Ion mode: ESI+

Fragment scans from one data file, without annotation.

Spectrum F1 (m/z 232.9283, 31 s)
232.928:100

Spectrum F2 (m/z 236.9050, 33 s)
236.905:100

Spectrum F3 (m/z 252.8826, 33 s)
252.883:100

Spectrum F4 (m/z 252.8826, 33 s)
122.925:100;74.027:20;195.806:16;69.058:15;226.957:14;72.014:14
177.121:13;99.002:13

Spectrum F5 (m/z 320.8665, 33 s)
320.866:100

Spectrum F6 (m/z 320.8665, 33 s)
122.925:100;236.905:33

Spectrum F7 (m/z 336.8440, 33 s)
336.844:100

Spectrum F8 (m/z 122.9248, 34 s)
122.925:100

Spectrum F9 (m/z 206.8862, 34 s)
206.886:100

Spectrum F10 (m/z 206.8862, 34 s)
122.925:100;104.107:8

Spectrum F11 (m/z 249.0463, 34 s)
249.047:100

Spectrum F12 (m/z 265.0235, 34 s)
265.024:100

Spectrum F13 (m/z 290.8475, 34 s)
290.848:100

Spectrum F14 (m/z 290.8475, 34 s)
122.925:100;206.886:16

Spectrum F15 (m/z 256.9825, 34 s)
256.983:100

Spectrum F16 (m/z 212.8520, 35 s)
212.852:100

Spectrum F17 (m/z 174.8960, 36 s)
174.896:100

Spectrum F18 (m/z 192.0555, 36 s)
192.055:100

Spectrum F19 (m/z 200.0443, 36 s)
200.044:100

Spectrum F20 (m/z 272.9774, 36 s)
272.977:100

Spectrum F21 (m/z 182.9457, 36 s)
182.946:100

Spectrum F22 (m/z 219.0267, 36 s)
219.027:100

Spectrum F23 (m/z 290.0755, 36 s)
290.075:100;289.068:23

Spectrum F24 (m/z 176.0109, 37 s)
176.011:100;175.009:6

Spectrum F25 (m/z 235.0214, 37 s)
235.021:100

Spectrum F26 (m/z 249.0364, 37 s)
249.036:100

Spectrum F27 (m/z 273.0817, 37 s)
273.082:100;271.082:4

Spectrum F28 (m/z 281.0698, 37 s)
281.070:100

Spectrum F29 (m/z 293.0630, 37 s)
293.063:100;290.076:68;289.068:34;291.079:5

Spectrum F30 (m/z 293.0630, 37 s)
293.063:100;70.077:11;135.908:10;74.100:9

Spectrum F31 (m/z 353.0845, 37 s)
353.085:100

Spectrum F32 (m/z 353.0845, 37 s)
353.085:100;298.674:3;218.050:2

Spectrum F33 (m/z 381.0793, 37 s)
381.080:100

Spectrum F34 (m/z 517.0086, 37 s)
517.011:100

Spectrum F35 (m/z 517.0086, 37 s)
174.899:100;381.080:49;174.885:36;337.063:10;74.102:6;440.895:6
417.902:5;130.975:5;483.366:5;72.916:5;65.057:5

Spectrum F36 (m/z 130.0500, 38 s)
130.050:100

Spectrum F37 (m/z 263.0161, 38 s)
263.016:100

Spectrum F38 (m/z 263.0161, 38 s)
143.019:100;263.016:69;173.030:64;161.030:53;155.020:43;203.040:21
52.002:18;173.855:18;196.133:17;152.953:16

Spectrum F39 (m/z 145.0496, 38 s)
145.050:100

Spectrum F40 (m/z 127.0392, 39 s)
127.039:100
